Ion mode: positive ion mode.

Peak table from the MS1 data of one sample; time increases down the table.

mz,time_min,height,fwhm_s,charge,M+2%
571.479,15.53,2.0e1,3,-,-
561.515,15.53,2.0e1,4,-,-
692.712,15.53,1.8e1,8,-,-
706.718,15.53,1.8e1,7,-,-
103.961,15.53,1.6e1,13,-,-
101.967,15.53,1.5e1,11,-,-
497.500,15.53,1.4e1,4,-,-
445.332,15.53,1.4e1,4,-,-
504.461,15.53,1.3e1,6,-,-
540.561,15.53,4.3e1,3,-,-
591.572,15.53,3.0e1,6,-,-
589.555,15.53,2.9e1,5,-,-
117.965,15.53,2.3e1,9,-,-
453.785,15.53,2.3e1,12,-,-
494.472,15.53,2.2e1,6,-,-
656.619,15.53,2.1e1,5,-,-
601.561,15.53,1.9e1,4,-,-
125.977,15.53,1.2e1,11,-,-
112.976,15.53,1.2e1,4,-,-
650.671,15.54,3.3e1,5,-,-
245.883,15.54,3.2e1,5,-,-
635.627,15.54,2.3e1,8,-,-
647.628,15.54,2.2e1,4,-,-
623.630,15.54,2.1e1,4,-,-
639.660,15.54,1.5e1,5,-,-
592.578,15.55,4.8e1,5,-,-
524.528,15.55,4.3e1,9,-,-
223.992,15.55,4.0e1,6,-,-
664.677,15.55,2.8e1,4,1,-
686.659,15.55,2.4e1,3,-,-
642.593,15.55,2.3e1,5,-,-
637.655,15.55,2.2e1,4,-,-
715.209,15.55,2.1e1,7,-,-
575.532,15.55,2.0e1,8,-,-
680.701,15.55,1.9e1,5,-,-
514.542,15.55,1.9e1,8,-,-
113.519,15.55,1.5e1,10,-,-
927.257,15.55,1.4e1,3,-,-
101.969,15.55,1.3e1,8,-,-
625.558,15.55,9.1e0,3,-,-
576.558,15.56,5.0e1,12,-,-
522.510,15.56,4.2e1,17,-,-
562.547,15.56,4.0e1,2,-,-
588.556,15.56,3.5e1,7,-,-
508.483,15.56,2.9e1,5,-,-
660.651,15.56,2.7e1,10,-,-
607.612,15.56,2.1e1,4,-,-
443.338,15.56,1.5e1,6,-,-
286.918,15.56,1.4e1,4,-,-
354.940,15.56,9.1e0,3,-,-
624.639,15.57,3.2e1,6,-,-
560.531,15.57,3.1e1,8,-,-
644.610,15.57,2.9e1,5,-,-
565.558,15.57,2.8e1,4,-,-
520.488,15.57,2.7e1,4,-,-
684.660,15.57,2.1e1,4,-,-
137.969,15.57,1.4e1,3,-,-
483.471,15.57,1.3e1,4,-,-
408.370,15.57,9.1e0,3,-,-
554.572,15.58,4.5e1,6,-,-
604.596,15.58,4.3e1,13,-,-
648.641,15.58,2.9e1,6,-,-
482.474,15.58,2.8e1,5,-,-
241.891,15.58,2.1e1,4,-,-
182.194,15.58,2.0e1,8,-,-
716.696,15.58,2.0e1,8,-,-
498.507,15.58,2.8e1,22,-,-
636.649,15.59,4.3e1,5,-,-
646.628,15.59,3.9e1,4,1,-
633.631,15.59,2.8e1,5,-,-
535.505,15.59,2.2e1,9,-,-
183.971,15.59,1.0e1,3,-,-
596.613,15.60,4.1e1,7,-,-
567.579,15.60,3.0e1,9,-,-
614.571,15.60,3.0e1,4,-,-
561.527,15.60,2.8e1,8,-,-
572.525,15.60,2.1e1,4,-,-
102.129,15.60,1.8e1,6,-,-
100.959,15.60,1.3e1,5,-,-
606.597,15.61,4.4e1,8,-,-
599.422,15.61,4.0e1,4,-,-
579.583,15.61,3.5e1,4,-,-
555.580,15.61,2.9e1,3,-,-
544.498,15.61,1.3e1,3,-,-
568.592,15.62,4.1e1,8,-,-
551.534,15.62,3.1e1,11,-,-
484.410,15.62,2.4e1,3,-,-
525.527,15.62,1.7e1,4,-,-
429.417,15.62,1.3e1,5,-,-
939.602,15.62,9.8e0,4,-,-
724.675,15.62,8.4e0,5,-,-
600.435,15.63,4.1e1,2,-,-
620.624,15.63,3.6e1,5,-,-
563.549,15.63,3.0e1,4,-,-
549.527,15.63,2.8e1,6,-,-
443.331,15.63,1.8e1,3,-,-
758.595,15.63,1.2e1,3,-,-
124.969,15.63,9.7e0,3,-,-
186.989,15.64,4.8e1,10,-,-
658.647,15.64,2.3e1,6,-,-
497.489,15.64,1.9e1,3,-,-
156.995,15.64,1.5e1,9,-,-
470.468,15.64,1.3e1,5,-,-
553.565,15.64,2.9e1,15,-,-
575.547,15.64,2.4e1,4,-,-
656.626,15.64,2.2e1,4,-,-
659.632,15.64,1.4e1,4,-,-
524.516,15.65,4.6e1,5,-,-
688.665,15.65,2.0e1,4,-,-
927.253,15.65,1.9e1,2,-,-
429.293,15.65,1.2e1,5,-,-
494.478,15.66,2.7e1,6,-,-
138.983,15.66,2.3e1,8,-,-
569.596,15.66,2.1e1,14,-,-
647.628,15.66,1.8e1,3,-,-
494.820,15.66,1.8e1,11,-,-
728.696,15.66,1.2e1,6,-,-
646.641,15.67,4.3e1,5,-,-
692.698,15.67,2.6e1,6,-,-
413.275,15.67,2.0e1,4,-,-
645.624,15.67,1.8e1,7,-,-
482.485,15.67,1.6e1,5,-,-
492.462,15.67,1.4e1,7,-,-
679.692,15.67,1.2e1,4,-,-
635.623,15.68,2.5e1,4,-,-
684.644,15.68,2.3e1,7,-,-
704.698,15.68,2.1e1,5,-,-
445.322,15.68,1.6e1,9,-,-
596.622,15.69,4.6e1,5,-,-
567.570,15.69,4.0e1,10,-,-
646.630,15.69,3.4e1,4,-,-
651.663,15.69,2.5e1,5,-,-
633.613,15.69,2.5e1,8,-,-
577.552,15.69,2.5e1,3,-,-
544.482,15.69,2.0e1,7,-,-
665.684,15.69,1.7e1,3,-,-
140.963,15.69,1.6e1,3,-,-
112.089,15.69,1.4e1,7,-,-
642.606,15.69,2.3e1,7,-,-
486.778,15.69,1.5e1,5,-,-
660.645,15.70,3.8e1,11,-,-
560.526,15.70,3.5e1,13,-,-
546.501,15.70,3.1e1,14,-,-
652.678,15.70,2.5e1,8,-,-
573.521,15.70,2.1e1,9,-,-
714.698,15.70,1.9e1,5,2,-
495.496,15.70,1.8e1,4,-,-
687.670,15.70,1.5e1,3,-,-
677.696,15.70,1.4e1,5,-,-
932.632,15.71,4.5e1,8,-,-
670.629,15.71,1.9e1,6,-,-
559.505,15.71,1.6e1,4,-,-
486.271,15.71,1.3e1,3,-,-
563.540,15.72,2.8e1,4,-,-
615.566,15.72,1.6e1,4,-,-
487.369,15.72,1.4e1,4,-,-
628.585,15.73,2.9e1,5,-,-
617.576,15.73,2.4e1,9,-,-
506.482,15.73,2.0e1,5,-,-
531.416,15.73,1.7e1,3,-,-
513.534,15.73,1.6e1,6,-,-
602.566,15.74,4.3e1,11,-,-
676.676,15.74,3.1e1,3,-,-
146.985,15.74,3.0e1,9,-,-
619.593,15.74,2.8e1,5,-,-
730.735,15.74,1.7e1,6,-,-
841.511,15.74,1.5e1,6,-,-
530.477,15.74,1.3e1,10,-,-
636.642,15.75,4.1e1,6,-,-
933.652,15.75,3.2e1,5,-,-
598.624,15.75,2.0e1,7,-,-
102.130,15.75,1.6e1,3,-,-
598.536,15.75,1.5e1,3,-,-
117.963,15.75,1.3e1,10,-,-
607.590,15.75,3.9e1,6,-,-
496.490,15.75,3.0e1,7,-,-
672.647,15.75,2.8e1,7,-,-
674.673,15.75,2.6e1,9,-,-
689.686,15.75,1.9e1,4,-,-
533.478,15.75,1.7e1,5,-,-
154.973,15.75,9.4e0,8,-,-
674.654,15.76,3.7e1,4,-,-
245.888,15.76,2.9e1,12,-,-
537.521,15.76,2.6e1,7,-,-
635.632,15.76,2.6e1,6,-,-
561.526,15.76,2.4e1,4,-,-
158.966,15.76,1.9e1,3,-,-
657.626,15.76,1.7e1,5,-,-
716.696,15.76,1.6e1,6,-,-
714.483,15.76,1.4e1,5,-,-
136.026,15.76,1.4e1,11,-,-
600.429,15.76,1.3e1,5,-,-
579.576,15.77,3.5e1,6,-,-
145.959,15.77,3.3e1,11,-,-
498.506,15.77,2.6e1,6,-,-
228.203,15.77,1.1e1,3,-,-
622.639,15.78,5.0e1,4,-,-
223.993,15.78,4.2e1,13,-,-
582.594,15.78,3.6e1,5,-,-
575.544,15.78,2.5e1,5,-,-
506.471,15.78,2.1e1,6,-,-
500.514,15.78,1.6e1,5,-,-
507.276,15.78,1.2e1,4,-,-
707.720,15.78,1.0e1,5,-,-
782.586,15.79,4.9e1,7,1,-
644.622,15.79,4.8e1,4,-,-
648.652,15.79,4.5e1,15,-,-
662.668,15.79,3.5e1,21,-,-
563.554,15.79,3.1e1,4,-,-
357.265,15.79,2.0e1,6,-,-
113.967,15.79,1.4e1,7,-,-
559.498,15.79,1.2e1,4,-,-
708.521,15.79,1.1e1,4,-,-
616.585,15.80,4.6e1,13,-,-
690.693,15.80,3.3e1,9,-,-
652.679,15.80,3.1e1,4,-,-
658.639,15.80,2.9e1,4,-,-
103.961,15.80,2.1e1,12,-,-
495.485,15.80,1.5e1,6,-,-
509.487,15.80,1.5e1,6,-,-
641.569,15.80,1.3e1,5,-,-
105.958,15.80,1.0e1,4,-,-
630.601,15.80,4.8e1,19,-,-
591.565,15.80,4.2e1,8,-,-
588.553,15.80,3.4e1,5,-,-
532.489,15.80,2.7e1,11,-,-
597.621,15.80,2.0e1,5,-,-
927.256,15.80,2.0e1,7,-,-
140.963,15.80,1.4e1,6,-,-
577.551,15.81,3.2e1,3,-,-
617.579,15.81,2.9e1,5,-,-
643.585,15.81,1.6e1,5,-,-
483.459,15.81,1.4e1,5,-,-
158.970,15.81,1.4e1,4,-,-
499.503,15.81,1.3e1,4,-,-
182.194,15.82,3.1e1,12,-,-
496.484,15.82,3.0e1,5,-,-
284.916,15.82,2.6e1,13,-,-
679.686,15.82,2.4e1,6,-,-
714.490,15.82,1.7e1,3,-,-
729.700,15.82,8.1e0,5,-,-
646.633,15.83,3.8e1,7,-,-
595.594,15.83,3.7e1,11,-,-
520.485,15.83,3.5e1,3,-,-
482.478,15.83,2.6e1,4,-,-
601.537,15.83,2.4e1,4,-,-
583.595,15.83,2.1e1,3,-,-
645.622,15.83,2.0e1,4,-,-
513.533,15.83,1.3e1,3,-,-
600.543,15.84,3.7e1,6,-,-
704.704,15.85,2.8e1,7,-,-
286.904,15.85,1.2e1,6,-,-
506.474,15.85,3.2e1,2,-,-
563.540,15.85,2.8e1,10,-,-
339.344,15.85,2.6e1,6,-,-
684.645,15.85,2.2e1,5,-,-
539.546,15.85,2.2e1,5,-,-
599.416,15.85,1.4e1,5,-,-
730.749,15.85,1.2e1,5,-,-
611.637,15.86,2.5e1,4,-,-
639.675,15.86,2.3e1,9,-,-
625.654,15.86,2.1e1,4,-,-
445.320,15.86,1.9e1,7,-,-
714.703,15.86,1.2e1,3,-,-
782.574,15.87,5.0e1,19,-,-
534.509,15.87,4.3e1,18,1,-
614.572,15.87,4.1e1,4,-,-
650.665,15.87,3.9e1,18,-,-
642.605,15.87,3.1e1,24,-,-
645.614,15.87,2.9e1,11,-,-
601.552,15.87,2.4e1,2,-,-
371.281,15.87,1.6e1,4,-,-
556.469,15.87,1.4e1,6,-,-
640.696,15.87,1.0e1,4,-,-
644.611,15.88,3.9e1,8,-,-
522.508,15.88,3.7e1,12,-,-
553.556,15.88,3.7e1,20,-,-
384.352,15.88,3.0e1,16,-,-
556.588,15.88,2.8e1,12,-,-
937.604,15.88,2.1e1,4,-,-
700.692,15.88,2.1e1,3,-,-
670.632,15.88,1.8e1,2,-,-
544.493,15.88,1.7e1,6,-,-
663.482,15.88,1.6e1,5,-,-
524.526,15.89,4.8e1,17,-,-
638.657,15.89,4.2e1,9,-,-
407.340,15.89,2.4e1,7,-,-
520.497,15.89,2.0e1,6,-,-
113.970,15.89,1.6e1,8,-,-
472.491,15.89,1.6e1,4,-,-
617.435,15.89,1.2e1,5,-,-
105.957,15.89,1.2e1,3,-,-
621.445,15.89,1.1e1,7,-,-
335.283,15.89,9.1e0,6,-,-
565.557,15.90,5.0e1,18,-,-
526.536,15.90,3.5e1,7,-,-
186.980,15.90,3.4e1,4,-,-
537.530,15.90,3.2e1,4,-,-
615.565,15.90,2.8e1,2,-,-
600.557,15.90,2.5e1,4,-,-
597.621,15.90,2.3e1,7,-,-
142.995,15.90,1.8e1,13,-,-
429.317,15.90,1.8e1,8,-,-
674.455,15.90,1.4e1,6,-,-
588.563,15.91,4.1e1,10,-,-
676.678,15.91,3.6e1,6,-,-
656.623,15.91,3.2e1,4,-,-
633.626,15.91,2.7e1,8,-,-
675.673,15.91,2.2e1,4,-,-
696.662,15.91,1.9e1,8,-,-
241.896,15.91,1.6e1,10,-,-
399.316,15.91,1.5e1,6,-,-
101.013,15.91,1.0e1,6,-,-
602.577,15.91,4.8e1,5,-,-
223.997,15.91,3.0e1,5,-,-
245.891,15.91,1.7e1,4,-,-
673.664,15.91,1.4e1,3,-,-
574.542,15.92,4.2e1,7,-,-
628.588,15.92,4.1e1,6,-,-
659.628,15.92,2.2e1,6,-,-
583.607,15.92,2.2e1,5,-,-
186.989,15.93,3.7e1,9,-,-
570.486,15.93,3.2e1,4,-,-
688.678,15.93,3.1e1,6,1,-
644.623,15.93,2.9e1,3,-,-
663.664,15.93,2.6e1,4,-,-
284.920,15.93,2.5e1,12,-,-
357.269,15.93,2.4e1,9,-,-
549.516,15.93,2.1e1,4,-,-
313.235,15.93,1.9e1,5,-,-
815.528,15.93,1.5e1,4,-,-
493.465,15.93,1.1e1,6,-,-
512.527,15.94,3.4e1,16,-,-
525.522,15.94,2.5e1,7,-,-
506.472,15.94,2.3e1,6,-,-
401.286,15.94,2.1e1,4,-,-
710.657,15.94,1.3e1,3,-,-
573.505,15.95,2.1e1,4,-,-
512.420,15.95,1.0e1,5,-,-
562.533,15.96,4.5e1,7,-,-
141.987,15.96,3.4e1,4,-,-
498.509,15.96,3.2e1,8,-,-
611.479,15.96,2.3e1,4,-,-
587.541,15.96,1.8e1,4,-,-
514.537,15.96,1.5e1,5,-,-
371.290,15.96,1.3e1,5,-,-
124.093,15.96,8.5e0,6,-,-
634.640,15.96,4.7e1,7,1,-
656.613,15.96,3.5e1,11,-,-
756.563,15.96,3.4e1,9,-,-
783.570,15.96,2.5e1,5,-,-
532.484,15.96,2.4e1,8,-,-
523.497,15.96,1.8e1,4,-,-
458.474,15.96,1.3e1,3,-,-
149.025,15.96,9.1e0,5,-,-
577.559,15.97,3.8e1,12,-,-
285.303,15.97,3.4e1,5,-,-
677.683,15.97,2.3e1,8,-,-
927.258,15.97,2.1e1,9,-,-
708.723,15.97,1.9e1,5,-,-
585.509,15.97,1.7e1,5,-,-
648.642,15.98,4.9e1,11,-,-
579.573,15.98,4.9e1,10,-,-
678.692,15.98,4.3e1,6,-,-
676.669,15.98,3.6e1,5,-,-
223.992,15.98,2.7e1,4,-,-
528.558,15.98,2.0e1,2,-,-
571.494,15.98,1.9e1,4,-,-
617.593,15.99,3.1e1,6,-,-
615.571,15.99,2.3e1,4,-,-
494.467,15.99,2.2e1,9,-,-
559.513,15.99,1.9e1,5,-,-
712.681,15.99,1.7e1,9,-,-
698.645,15.99,1.6e1,4,-,-
569.393,15.99,1.3e1,4,-,-
600.425,16.00,4.8e1,4,-,-
630.602,16.00,3.7e1,6,-,-
526.543,16.00,3.2e1,8,-,-
619.606,16.00,2.9e1,7,-,-
657.608,16.00,2.6e1,4,-,-
339.350,16.00,2.4e1,9,-,-
834.553,16.00,1.3e1,6,-,-
115.966,16.00,1.3e1,5,-,-
341.276,16.00,1.2e1,4,-,-
778.547,16.00,9.1e0,4,-,-
670.630,16.01,2.4e1,6,-,-
598.629,16.01,2.3e1,8,-,-
542.569,16.01,1.9e1,3,-,-
715.691,16.01,1.4e1,3,-,-
136.024,16.01,1.1e1,3,-,-
648.652,16.02,4.2e1,12,-,-
579.566,16.02,3.8e1,9,-,-
591.567,16.02,3.7e1,7,-,-
561.524,16.02,3.0e1,5,-,-
605.589,16.02,2.8e1,3,-,-
563.529,16.02,2.8e1,4,-,-
535.511,16.02,2.3e1,5,-,-
615.582,16.02,2.0e1,6,-,-
649.441,16.02,1.5e1,2,-,-
102.132,16.02,1.4e1,4,-,-
